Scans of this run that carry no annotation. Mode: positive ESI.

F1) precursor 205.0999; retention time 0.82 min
115.0542 <11>
117.0599 <4>
118.0647 <10>
130.0626 <7>
132.0806 <7>
142.0645 <5>
143.0731 <7>
144.0807 <9>
146.0602 <36>
147.0631 <4>
159.0915 <6>
188.0705 <100>
189.0751 <9>
190.0785 <3>

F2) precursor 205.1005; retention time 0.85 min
91.0521 <4>
115.0551 <10>
117.0568 <5>
118.0634 <7>
130.0638 <5>
143.0724 <8>
144.0806 <5>
146.0596 <25>
159.0913 <6>
188.0713 <100>
189.0754 <12>

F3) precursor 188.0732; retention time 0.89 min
105.9364 <8>
115.0525 <17>
116.0639 <8>
118.9448 <8>
133.1028 <8>
143.0719 <9>
144.0802 <26>
145.0865 <9>
146.0605 <100>
156.0679 <9>
170.0564 <12>
175.0412 <9>
181.9530 <9>
188.0708 <53>

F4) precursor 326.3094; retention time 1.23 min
96.0884 <10>
101.0662 <9>
103.0750 <9>
123.1157 <11>
153.1583 <9>
157.1627 <11>
173.1543 <12>
213.1833 <10>
215.1990 <11>
247.2484 <11>
267.2707 <14>
285.2790 <100>
286.2836 <32>
303.2864 <24>

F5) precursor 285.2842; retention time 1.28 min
103.0745 <91>
121.1011 <70>
123.1187 <49>
125.0958 <47>
128.0775 <47>
133.1028 <47>
139.1075 <74>
145.1260 <51>
175.1202 <49>
229.1192 <47>
243.2324 <100>
244.2296 <59>
257.1016 <49>
275.2517 <47>

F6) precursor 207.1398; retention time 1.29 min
115.0554 <21>
116.0631 <7>
117.0568 <16>
118.0644 <25>
130.0657 <10>
132.0804 <9>
142.0660 <6>
143.0737 <7>
144.0799 <12>
146.0600 <21>
147.0625 <6>
159.0961 <6>
188.0704 <100>
189.0734 <26>

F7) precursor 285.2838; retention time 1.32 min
95.0873 <35>
109.1020 <35>
121.1055 <39>
125.0954 <83>
126.1028 <37>
149.1287 <56>
171.1387 <37>
177.1684 <37>
185.1550 <49>
229.2142 <41>
243.2318 <38>
244.2358 <54>
247.2435 <38>
265.2447 <100>

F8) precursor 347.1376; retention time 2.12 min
110.0357 <12>
123.1157 <8>
125.0600 <18>
139.0403 <15>
142.0764 <9>
145.0458 <8>
153.0552 <13>
154.0615 <14>
185.0807 <100>
186.0869 <19>
187.1144 <15>
193.0558 <10>
212.0709 <9>
233.1117 <13>

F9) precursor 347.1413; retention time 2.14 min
110.0369 <9>
111.0433 <14>
125.0578 <34>
126.0638 <16>
127.0415 <9>
139.0385 <10>
153.0542 <36>
154.0638 <14>
165.0327 <9>
185.0806 <100>
186.0854 <17>
187.1074 <13>
215.1063 <13>
269.1394 <11>

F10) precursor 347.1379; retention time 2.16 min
125.0603 <10>
153.0534 <21>
154.0619 <15>
170.0576 <7>
181.0515 <5>
185.0807 <100>
186.0836 <15>
187.1062 <5>
211.0724 <6>
229.1239 <5>
231.0600 <5>
248.1058 <5>
266.0952 <7>
311.1335 <5>

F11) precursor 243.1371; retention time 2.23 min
115.0546 <8>
132.1000 <39>
151.1095 <8>
158.0737 <8>
185.0927 <8>
189.1284 <8>
197.0569 <8>
197.1279 <100>
198.1318 <16>
209.1024 <8>
211.1322 <8>
223.2113 <10>
227.1299 <8>
241.1415 <27>

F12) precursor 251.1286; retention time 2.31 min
105.0318 <5>
120.0793 <5>
140.0140 <5>
182.9808 <5>
188.0799 <6>
191.1091 <7>
193.0778 <5>
194.0653 <6>
215.1279 <5>
222.0440 <5>
235.0954 <6>
235.2157 <6>
249.1119 <8>
251.1264 <100>

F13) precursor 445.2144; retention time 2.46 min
105.0726 <3>
131.0869 <5>
133.0821 <3>
147.0761 <4>
163.0744 <4>
187.1078 <4>
193.0849 <3>
235.1302 <3>
247.1312 <23>
248.1373 <6>
265.1441 <100>
266.1475 <15>
267.1454 <4>
283.1550 <5>

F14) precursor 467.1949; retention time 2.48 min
97.0731 <9>
114.0567 <7>
130.0787 <8>
144.0991 <7>
194.1235 <7>
205.0781 <11>
255.0875 <8>
264.0883 <7>
274.1627 <8>
307.0730 <7>
443.2473 <7>
465.2345 <7>
465.6577 <8>
467.1897 <100>

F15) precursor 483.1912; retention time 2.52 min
94.0395 <72>
124.9957 <63>
145.0506 <75>
181.1461 <63>
182.0490 <75>
207.0921 <72>
231.0541 <66>
256.0348 <66>
283.1462 <63>
287.2292 <72>
289.0854 <66>
315.1263 <100>
337.1375 <75>
375.1302 <66>

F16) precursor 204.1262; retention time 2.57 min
125.0935 <9>
132.1023 <19>
143.1073 <13>
143.9936 <13>
145.1018 <10>
151.0667 <8>
158.1167 <100>
159.1224 <23>
160.0622 <9>
160.1234 <8>
169.0204 <8>
202.0432 <9>
202.1785 <10>
204.1229 <11>

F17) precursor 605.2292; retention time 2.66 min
133.1119 <67>
170.0429 <64>
177.0592 <70>
195.0998 <64>
217.0862 <67>
231.0237 <70>
250.1163 <94>
265.1473 <85>
283.2903 <70>
323.0901 <67>
365.1392 <100>
400.1203 <76>
421.1366 <70>
458.7292 <73>

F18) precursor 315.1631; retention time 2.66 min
105.0332 <20>
107.0455 <14>
115.0516 <17>
120.0811 <16>
128.0617 <18>
149.0613 <20>
211.0764 <32>
212.0800 <15>
225.0917 <24>
237.0928 <21>
241.0874 <19>
279.1397 <100>
280.1432 <36>
301.1610 <18>

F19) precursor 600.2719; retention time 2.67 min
130.0732 <9>
159.0785 <12>
169.0748 <14>
182.0973 <9>
187.0752 <16>
216.0739 <11>
219.1000 <11>
249.1117 <100>
250.1122 <26>
251.1290 <28>
267.1223 <88>
268.1250 <10>
283.1633 <12>
550.7910 <10>

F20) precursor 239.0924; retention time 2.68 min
120.0799 <32>
121.0844 <7>
163.0755 <7>
163.1110 <11>
166.0874 <7>
185.0523 <7>
189.0920 <16>
192.1012 <16>
213.0801 <9>
219.0993 <12>
220.1013 <13>
237.1514 <9>
237.2197 <7>
239.0902 <100>

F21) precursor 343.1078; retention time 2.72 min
132.1004 <17>
163.0748 <69>
181.0506 <100>
183.1138 <11>
185.1664 <37>
199.1827 <16>
211.1081 <11>
211.1400 <11>
213.1595 <31>
227.1758 <12>
245.1829 <15>
313.1033 <12>
325.0916 <40>
341.1904 <13>

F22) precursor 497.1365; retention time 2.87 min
121.0244 <9>
138.0314 <10>
151.0387 <8>
171.0657 <8>
181.0501 <100>
182.0519 <14>
199.0588 <15>
205.1024 <8>
211.0213 <9>
267.1554 <13>
295.0821 <8>
337.1028 <25>
343.0999 <30>
344.1026 <10>

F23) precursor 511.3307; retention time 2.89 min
127.0377 <7>
169.0694 <6>
181.0502 <28>
185.1123 <9>
249.1452 <10>
267.1552 <100>
268.1604 <12>
271.0984 <12>
301.2029 <6>
344.1146 <6>
348.1086 <6>
352.1635 <7>
460.9031 <6>
503.2440 <7>

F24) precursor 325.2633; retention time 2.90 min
107.0699 <29>
133.0609 <7>
137.0614 <8>
145.1235 <5>
163.0729 <15>
163.1332 <100>
164.1357 <15>
165.0863 <8>
185.1176 <6>
263.1087 <5>
285.2776 <23>
286.2824 <7>
303.2933 <11>
323.1485 <6>

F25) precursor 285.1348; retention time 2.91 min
127.0714 <9>
128.9677 <10>
130.0832 <10>
139.1121 <14>
171.0633 <11>
173.1551 <14>
176.1239 <9>
205.1880 <10>
238.0784 <10>
248.1183 <10>
253.1194 <10>
267.2185 <10>
283.1598 <10>
285.1309 <100>

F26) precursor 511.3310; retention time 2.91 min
117.0594 <7>
123.0459 <6>
181.0506 <36>
182.0579 <22>
199.0582 <7>
217.0744 <6>
267.1576 <100>
268.1605 <26>
343.1002 <8>
344.1126 <6>
352.1673 <6>
435.2887 <6>
473.7842 <6>
492.1958 <9>

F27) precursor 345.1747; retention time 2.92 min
117.0745 <4>
122.0342 <5>
133.0658 <6>
135.0795 <5>
137.0594 <19>
151.1180 <4>
163.0746 <25>
164.0806 <6>
181.0495 <9>
185.1152 <100>
186.1180 <6>
187.0753 <6>
295.1307 <8>
328.1609 <4>

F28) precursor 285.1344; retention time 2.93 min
97.1044 <85>
111.0427 <81>
122.1030 <100>
135.1162 <81>
149.1133 <85>
153.1632 <88>
161.0573 <92>
167.1452 <81>
183.0428 <88>
197.0599 <85>
201.1837 <81>
227.1330 <85>
269.1364 <88>
283.1166 <100>

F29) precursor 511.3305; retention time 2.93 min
94.0645 <3>
109.0634 <3>
109.1070 <4>
181.0486 <13>
219.1091 <3>
267.1563 <100>
268.1588 <18>
300.7306 <4>
343.1035 <4>
347.1621 <3>
399.1506 <4>
463.1771 <3>
479.2744 <3>
483.7243 <4>

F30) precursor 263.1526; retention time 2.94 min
125.0962 <30>
171.1016 <71>
173.0609 <20>
189.1126 <52>
190.0635 <9>
190.1187 <11>
203.0689 <9>
205.0846 <25>
209.1532 <26>
217.0834 <11>
227.1284 <100>
228.1312 <14>
245.1381 <80>
246.1415 <11>

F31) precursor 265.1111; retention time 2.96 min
115.0533 <35>
117.0681 <34>
125.0951 <39>
155.0577 <21>
171.1025 <30>
173.0602 <85>
189.1099 <24>
190.0653 <45>
205.0870 <100>
217.0860 <39>
227.1287 <48>
245.1376 <67>
249.1485 <19>
263.1293 <25>

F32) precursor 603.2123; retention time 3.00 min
181.0487 <3>
190.0606 <6>
209.0480 <4>
227.0603 <4>
235.0945 <7>
245.0692 <10>
263.0800 <4>
265.1102 <4>
307.1514 <5>
313.1334 <3>
403.1684 <4>
415.1647 <16>
581.6953 <4>
603.2061 <100>

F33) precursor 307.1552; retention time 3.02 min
99.0438 <7>
155.0637 <8>
161.0800 <7>
181.0765 <8>
228.1170 <7>
241.0635 <7>
245.0743 <7>
249.0862 <6>
264.1530 <8>
265.0909 <7>
271.1525 <7>
272.1913 <8>
275.0623 <7>
307.1515 <100>

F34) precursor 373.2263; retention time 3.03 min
109.1008 <20>
119.0874 <24>
123.1158 <17>
133.1031 <30>
135.1166 <27>
137.0952 <22>
149.1353 <18>
171.0999 <22>
175.1514 <17>
185.1149 <34>
191.1440 <32>
193.1594 <83>
211.1687 <100>
212.1715 <37>

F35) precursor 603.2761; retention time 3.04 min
189.0494 <6>
191.0358 <8>
209.0487 <22>
227.0595 <34>
228.0610 <9>
245.0704 <30>
246.0757 <9>
263.0808 <37>
265.1055 <5>
274.0346 <5>
415.1629 <100>
416.1682 <23>
434.1823 <6>
601.3132 <7>

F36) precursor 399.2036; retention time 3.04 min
95.0506 <5>
147.1148 <6>
156.0581 <7>
160.9968 <5>
167.0670 <7>
199.0689 <6>
211.0944 <100>
212.0986 <17>
219.1005 <6>
382.0996 <5>
383.1635 <18>
396.2094 <13>
397.1738 <6>
397.2197 <7>

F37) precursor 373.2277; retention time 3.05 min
109.1011 <26>
125.0936 <13>
133.0989 <16>
135.1166 <39>
136.1207 <13>
137.0959 <15>
175.1474 <30>
185.1127 <15>
191.1438 <13>
193.1587 <40>
194.1646 <12>
211.1690 <100>
212.1731 <18>
371.2021 <11>

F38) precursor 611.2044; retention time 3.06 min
137.0563 <9>
147.0634 <9>
153.0201 <26>
171.0308 <8>
177.0528 <7>
303.0849 <100>
304.0855 <12>
308.1542 <11>
345.0961 <11>
353.1967 <7>
369.0899 <6>
431.1285 <6>
449.1334 <15>
465.1371 <24>

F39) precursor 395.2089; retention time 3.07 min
130.0606 <55>
149.0526 <52>
153.0820 <57>
165.0761 <60>
183.0670 <55>
226.0587 <55>
233.0833 <57>
279.1562 <71>
322.0583 <67>
324.1131 <52>
358.1835 <52>
380.2388 <74>
393.1826 <100>
393.2271 <57>

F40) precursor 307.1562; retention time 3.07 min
97.1005 <7>
103.0547 <7>
115.0568 <7>
121.1011 <8>
145.0171 <7>
155.1157 <7>
181.0524 <7>
215.0930 <7>
233.0590 <7>
243.1237 <7>
247.0808 <11>
255.1574 <7>
265.1006 <18>
307.1517 <100>

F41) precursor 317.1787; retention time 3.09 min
105.0359 <9>
107.0493 <100>
119.0859 <11>
121.0684 <9>
133.0645 <24>
145.0666 <16>
149.0592 <26>
151.0717 <9>
187.1115 <32>
191.0914 <11>
204.0620 <10>
215.0961 <10>
257.0858 <10>
283.0901 <10>

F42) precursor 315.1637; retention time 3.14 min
105.0341 <19>
105.0696 <16>
107.0492 <78>
125.0959 <7>
133.0657 <100>
134.0707 <8>
149.0609 <38>
153.0699 <7>
177.0876 <15>
187.0537 <7>
191.1062 <26>
237.0920 <9>
238.1094 <8>
252.2190 <8>

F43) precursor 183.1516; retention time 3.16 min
97.9700 <13>
107.0856 <10>
123.0083 <10>
137.1006 <13>
149.1386 <12>
155.1080 <20>
156.0806 <12>
156.1396 <100>
162.0582 <11>
175.0625 <10>
181.0451 <15>
181.0820 <11>
181.1222 <14>
183.1482 <33>

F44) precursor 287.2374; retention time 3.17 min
123.0805 <7>
138.1409 <7>
143.1082 <8>
145.1010 <7>
153.1265 <7>
159.0829 <7>
167.0349 <9>
178.1325 <7>
184.1697 <100>
185.1726 <12>
227.0568 <7>
253.1451 <8>
262.0732 <7>
285.2013 <8>

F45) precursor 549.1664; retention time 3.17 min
102.0562 <7>
129.1056 <8>
137.0611 <8>
142.0684 <8>
285.1677 <8>
297.0977 <9>
337.1138 <18>
338.1111 <14>
341.1029 <8>
411.1239 <9>
468.8385 <8>
490.9138 <8>
545.7728 <8>
549.1595 <100>

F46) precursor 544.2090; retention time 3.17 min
140.0495 <10>
181.0499 <100>
182.0554 <14>
183.0499 <14>
185.0814 <21>
199.0622 <15>
233.0757 <13>
325.0916 <15>
337.1008 <27>
343.1007 <35>
344.1060 <19>
498.9972 <12>
507.4993 <14>
527.1744 <11>

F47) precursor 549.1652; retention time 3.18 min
135.0828 <9>
171.1155 <13>
183.0511 <9>
188.0748 <9>
191.0914 <10>
225.1183 <9>
247.0956 <10>
257.1783 <9>
337.1028 <43>
338.1077 <12>
340.1562 <15>
345.1909 <11>
481.2094 <10>
549.1581 <100>

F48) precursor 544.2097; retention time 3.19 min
140.0461 <7>
142.0613 <7>
181.0502 <100>
182.0541 <9>
185.0799 <25>
199.0577 <15>
325.0915 <8>
333.1306 <10>
335.1497 <8>
335.1832 <8>
337.1062 <24>
343.1049 <23>
498.5019 <7>
507.4921 <8>

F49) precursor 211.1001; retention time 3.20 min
105.0336 <36>
106.0374 <4>
149.0602 <100>
150.0628 <14>

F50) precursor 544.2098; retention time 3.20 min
110.0353 <10>
138.0302 <8>
140.0476 <9>
153.0546 <17>
154.0686 <12>
181.0501 <100>
185.0804 <19>
199.0582 <14>
233.0782 <14>
301.0874 <9>
326.0956 <8>
337.1044 <16>
343.1017 <48>
344.1040 <12>

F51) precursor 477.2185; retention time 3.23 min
167.0849 <15>
191.0829 <12>
197.0542 <15>
211.0774 <13>
219.0834 <16>
223.0757 <20>
237.0930 <19>
265.1456 <24>
267.1576 <12>
279.1385 <100>
280.1418 <20>
297.1478 <82>
298.1519 <14>
315.1529 <20>

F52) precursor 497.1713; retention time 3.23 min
123.0451 <24>
151.0394 <100>
169.0521 <17>
185.0861 <18>
195.0860 <18>
271.0961 <17>
279.1382 <48>
280.1379 <27>
295.0825 <28>
297.1494 <48>
298.1541 <32>
313.0899 <39>
315.1642 <27>
316.1647 <22>

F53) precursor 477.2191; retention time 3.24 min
151.0377 <11>
211.0765 <11>
213.0933 <9>
223.0752 <12>
237.0912 <11>
249.0940 <12>
251.1077 <10>
267.1524 <11>
279.1375 <94>
280.1399 <27>
297.1489 <100>
298.1541 <26>
299.1554 <9>
315.1609 <13>

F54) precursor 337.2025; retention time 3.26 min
110.9821 <8>
133.1029 <11>
197.0795 <9>
202.1099 <8>
214.0710 <8>
219.0652 <8>
219.1152 <10>
261.1888 <11>
263.2040 <8>
267.0856 <10>
316.9341 <10>
321.1565 <11>
335.1388 <10>
337.1989 <100>

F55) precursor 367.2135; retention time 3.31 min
125.0980 <12>
165.0022 <13>
185.1118 <13>
222.1510 <16>
236.1255 <12>
251.1248 <31>
261.1084 <12>
265.0813 <12>
291.1556 <22>
309.1672 <80>
310.1769 <13>
349.1982 <16>
365.1347 <100>
365.1930 <64>

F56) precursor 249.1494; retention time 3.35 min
101.0563 <76>
161.0952 <79>
166.1662 <70>
167.0849 <76>
173.0540 <67>
177.0885 <70>
184.9712 <67>
189.1219 <79>
191.1024 <94>
221.0500 <73>
229.0920 <73>
232.0919 <70>
240.2432 <70>
247.1324 <100>

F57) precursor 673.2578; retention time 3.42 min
127.0872 <9>
140.0463 <14>
147.0811 <10>
166.0253 <9>
181.0487 <100>
182.0503 <12>
199.0599 <17>
203.0693 <12>
229.1212 <9>
331.1524 <14>
332.1547 <12>
343.1020 <26>
344.1042 <11>
511.1947 <13>

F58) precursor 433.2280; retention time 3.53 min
107.0496 <47>
121.0683 <12>
131.0497 <32>
133.0624 <20>
171.0896 <10>
187.1128 <24>
189.1269 <17>
245.1370 <12>
307.1682 <100>
308.1725 <16>
349.1776 <27>
361.1794 <22>
362.1797 <12>
379.1902 <24>

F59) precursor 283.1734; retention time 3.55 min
103.0729 <5>
107.0492 <100>
108.0522 <19>
121.1019 <5>
133.0650 <16>
133.0999 <5>
149.1326 <5>
161.1028 <5>
175.1117 <7>
189.1276 <20>
190.1310 <12>
213.0932 <6>
265.1423 <6>
281.1545 <13>

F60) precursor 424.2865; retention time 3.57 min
110.0709 <100>
110.9757 <28>
111.0783 <27>
113.0588 <31>
125.0557 <31>
156.0754 <39>
166.0943 <26>
183.0993 <28>
187.0481 <29>
218.0862 <28>
223.0894 <40>
228.1229 <26>
265.1491 <28>
405.1909 <28>

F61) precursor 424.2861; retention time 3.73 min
110.0735 <11>
115.0739 <3>
123.0418 <3>
132.0567 <3>
155.1108 <3>
179.1155 <3>
205.1198 <3>
229.1301 <3>
326.1817 <3>
358.0632 <3>
383.1132 <4>
406.2626 <3>
409.2673 <3>
424.2802 <100>

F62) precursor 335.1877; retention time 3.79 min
133.1006 <73>
135.0735 <67>
146.0797 <76>
151.1157 <79>
155.1059 <70>
194.0877 <70>
209.0653 <79>
217.0922 <73>
251.1750 <85>
273.1073 <70>
296.0705 <100>
299.1401 <79>
304.1469 <94>
333.1647 <70>

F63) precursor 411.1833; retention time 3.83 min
105.0299 <6>
138.0917 <6>
173.0924 <5>
187.1161 <5>
200.0883 <6>
210.1474 <5>
215.0810 <5>
217.0841 <100>
218.0871 <29>
258.1132 <5>
311.1580 <5>
370.1035 <10>
393.2661 <7>
409.2224 <18>

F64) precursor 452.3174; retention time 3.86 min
109.0635 <65>
110.0738 <100>
115.0526 <62>
122.0372 <74>
128.0685 <68>
155.1034 <65>
163.1126 <68>
251.1572 <100>
267.1505 <65>
284.0741 <77>
318.1705 <68>
331.1159 <79>
401.2379 <71>
449.2523 <71>

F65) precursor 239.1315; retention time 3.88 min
96.0943 <7>
97.1045 <7>
105.0325 <58>
106.0384 <12>
133.0868 <7>
134.1048 <6>
140.1436 <6>
145.9644 <8>
163.0753 <100>
164.0809 <30>
196.0954 <6>
215.1456 <7>
218.1040 <7>
223.1804 <8>

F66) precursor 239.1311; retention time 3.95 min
105.0339 <52>
106.0375 <5>
163.0753 <100>
164.0781 <10>
237.1065 <4>

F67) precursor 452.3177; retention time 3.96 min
110.0704 <26>
133.0639 <8>
139.0513 <8>
151.0448 <11>
160.9893 <7>
215.0873 <7>
389.1453 <7>
391.0655 <7>
393.2219 <12>
434.2664 <8>
443.2771 <7>
450.2191 <10>
450.2463 <11>
452.3118 <100>

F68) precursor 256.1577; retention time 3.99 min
103.0749 <6>
104.0582 <6>
105.0348 <30>
106.0409 <6>
119.0880 <6>
123.1202 <7>
149.1311 <6>
163.0746 <100>
164.0770 <13>
173.1500 <7>
181.1033 <6>
185.0685 <6>
210.1129 <6>
219.2096 <10>

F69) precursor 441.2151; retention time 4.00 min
137.1029 <43>
139.1099 <40>
162.0732 <41>
235.0269 <40>
261.1107 <62>
277.1138 <40>
283.1500 <38>
323.1404 <38>
341.1761 <38>
355.2135 <44>
438.2498 <49>
438.3028 <100>
439.2250 <73>
439.2931 <78>

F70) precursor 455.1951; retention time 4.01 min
125.0914 <11>
159.0803 <10>
193.1581 <11>
209.0837 <15>
237.1225 <13>
261.1060 <14>
285.2835 <12>
294.1816 <10>
296.2278 <11>
321.2383 <10>
405.2191 <10>
423.2570 <12>
437.1991 <11>
453.2094 <100>

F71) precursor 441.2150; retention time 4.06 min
123.0828 <44>
135.0760 <46>
189.0441 <46>
211.1374 <46>
213.1134 <63>
261.1091 <100>
273.1963 <48>
288.0456 <46>
315.1318 <58>
348.1376 <48>
361.0985 <46>
385.2207 <54>
431.6841 <50>
439.2221 <83>

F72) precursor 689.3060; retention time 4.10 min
95.0855 <6>
115.0570 <6>
131.0876 <7>
165.0891 <7>
186.9695 <6>
229.0400 <8>
350.1919 <6>
353.2260 <7>
354.2273 <7>
380.0106 <7>
446.9265 <7>
490.1917 <6>
522.9515 <9>
689.2971 <100>

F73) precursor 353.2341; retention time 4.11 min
92.0604 <3>
108.0238 <3>
141.0961 <3>
153.1265 <3>
184.0747 <3>
195.1001 <4>
227.0345 <3>
235.0607 <3>
277.1042 <3>
293.1783 <3>
300.1797 <3>
321.2065 <4>
351.2099 <16>
353.2296 <100>

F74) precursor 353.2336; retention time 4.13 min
95.0486 <3>
99.0498 <4>
106.0368 <3>
141.1149 <3>
153.0871 <3>
219.0941 <3>
231.1781 <4>
269.1104 <3>
285.1642 <3>
285.2784 <3>
314.1335 <3>
318.1954 <3>
351.2120 <12>
353.2305 <100>

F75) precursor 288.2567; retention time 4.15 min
98.0688 <8>
135.0836 <9>
149.0745 <9>
165.0634 <8>
165.1350 <8>
222.2225 <17>
234.0496 <7>
236.2110 <8>
252.2308 <100>
253.1797 <7>
253.2327 <9>
255.2516 <8>
260.1647 <7>
270.2427 <10>

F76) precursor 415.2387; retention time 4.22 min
97.0516 <4>
97.0990 <4>
107.0218 <5>
109.1009 <5>
125.0969 <11>
171.1017 <9>
189.1123 <12>
204.1131 <4>
227.1267 <25>
261.1033 <10>
343.1842 <4>
397.2176 <11>
413.2593 <4>
415.2333 <100>

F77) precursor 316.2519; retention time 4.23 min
105.0706 <8>
107.0474 <8>
133.1031 <8>
144.1016 <9>
145.0650 <8>
149.0593 <25>
159.1229 <9>
226.2231 <10>
257.1749 <30>
270.1255 <10>
279.1961 <15>
297.1797 <8>
297.2072 <9>
316.2488 <100>

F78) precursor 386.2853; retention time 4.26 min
91.0617 <27>
119.0588 <37>
121.0684 <26>
132.0545 <26>
133.0158 <27>
136.0861 <43>
140.0848 <32>
182.0949 <100>
197.0907 <31>
245.1120 <27>
249.0794 <32>
291.1955 <46>
357.1399 <64>
384.2383 <54>

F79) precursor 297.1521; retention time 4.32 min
105.0694 <4>
107.0490 <100>
108.0531 <17>
109.1002 <5>
128.0696 <5>
133.0650 <10>
135.1244 <3>
206.0520 <4>
239.2383 <4>
257.2462 <15>
275.2611 <6>
276.0848 <7>
276.2564 <5>
277.1768 <3>

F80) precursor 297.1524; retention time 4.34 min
107.0492 <100>
109.1030 <8>
111.0784 <13>
121.8813 <8>
123.1246 <9>
127.0760 <8>
133.0631 <32>
150.1007 <9>
158.1239 <8>
179.1449 <7>
212.0830 <8>
227.1482 <8>
257.2485 <23>
277.2213 <8>

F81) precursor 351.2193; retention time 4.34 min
95.0486 <32>
99.0439 <31>
113.0251 <31>
132.9882 <29>
141.1102 <31>
146.9895 <35>
199.1053 <32>
247.1455 <37>
251.1245 <32>
268.0709 <31>
293.1936 <29>
304.2440 <38>
308.1124 <40>
349.1932 <100>

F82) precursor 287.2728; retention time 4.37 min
115.0543 <5>
133.1005 <8>
135.1186 <5>
145.1225 <5>
149.1328 <5>
209.1236 <5>
226.2162 <100>
227.2210 <20>
235.2066 <7>
237.0961 <8>
240.2306 <23>
253.1733 <5>
270.2421 <24>
285.2753 <5>

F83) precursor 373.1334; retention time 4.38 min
105.0696 <83>
153.0192 <60>
163.0720 <63>
239.0674 <43>
242.0554 <52>
271.0588 <63>
281.0828 <70>
299.0531 <100>
312.0578 <51>
327.0457 <73>
328.0570 <71>
341.0682 <73>
343.0803 <68>
358.1030 <83>

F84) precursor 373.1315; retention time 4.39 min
125.0179 <7>
126.0939 <7>
153.0145 <7>
173.1302 <8>
202.9643 <7>
222.0709 <9>
229.1443 <10>
280.1969 <8>
285.0767 <11>
325.0603 <8>
343.0819 <8>
358.1051 <11>
371.2282 <10>
373.1273 <100>

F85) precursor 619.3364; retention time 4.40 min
163.0620 <4>
177.1095 <3>
203.0538 <7>
237.2222 <3>
255.2330 <3>
256.2328 <5>
295.2277 <4>
311.1805 <3>
365.1075 <5>
457.2760 <14>
458.2754 <6>
459.2538 <4>
616.8148 <3>
619.3297 <100>

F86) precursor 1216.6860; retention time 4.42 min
95.0506 <5>
123.1202 <4>
138.0614 <4>
184.1097 <4>
255.2253 <10>
264.1306 <5>
367.2102 <4>
451.1730 <5>
457.2845 <9>
619.3279 <100>
620.3327 <37>
621.2783 <5>
621.3364 <17>
653.2562 <4>

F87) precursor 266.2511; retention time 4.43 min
105.0177 <4>
125.1114 <4>
139.0748 <5>
165.1376 <5>
190.1280 <4>
210.2139 <4>
215.1836 <4>
220.0639 <4>
236.2388 <4>
237.2450 <4>
248.2355 <9>
256.0922 <4>
264.2285 <6>
266.2477 <100>

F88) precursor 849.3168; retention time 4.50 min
219.0160 <15>
261.0212 <20>
262.0312 <13>
279.0380 <36>
293.1794 <23>
311.1879 <28>
321.0465 <15>
329.1967 <14>
353.2028 <25>
473.2381 <20>
474.2511 <18>
635.3029 <19>
808.0084 <12>
849.3050 <100>

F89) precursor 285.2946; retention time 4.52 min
113.0600 <8>
136.1212 <10>
139.0783 <10>
145.1152 <8>
147.1147 <7>
159.1276 <8>
181.1594 <8>
187.1405 <8>
225.2194 <9>
234.1316 <8>
238.1552 <8>
240.2307 <100>
241.2379 <16>
266.0725 <8>

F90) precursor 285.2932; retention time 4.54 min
103.0756 <5>
103.1213 <7>
106.0859 <9>
113.0622 <6>
130.9964 <5>
139.1089 <6>
145.1224 <5>
151.0813 <5>
181.0524 <6>
200.1360 <6>
240.2308 <42>
241.2351 <15>
271.0280 <5>
285.2898 <100>

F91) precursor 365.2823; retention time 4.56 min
110.0697 <5>
126.0515 <7>
156.0793 <9>
157.1253 <4>
219.0267 <4>
240.2328 <5>
262.2143 <23>
263.2199 <5>
307.2698 <22>
308.2654 <4>
326.6556 <4>
327.2488 <4>
349.2470 <4>
365.2773 <100>

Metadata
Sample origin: Homo sapiens
Instrument: maXis
Study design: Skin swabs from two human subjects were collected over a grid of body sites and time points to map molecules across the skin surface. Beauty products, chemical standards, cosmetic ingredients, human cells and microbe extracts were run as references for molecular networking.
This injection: material: skin swab
Dataset: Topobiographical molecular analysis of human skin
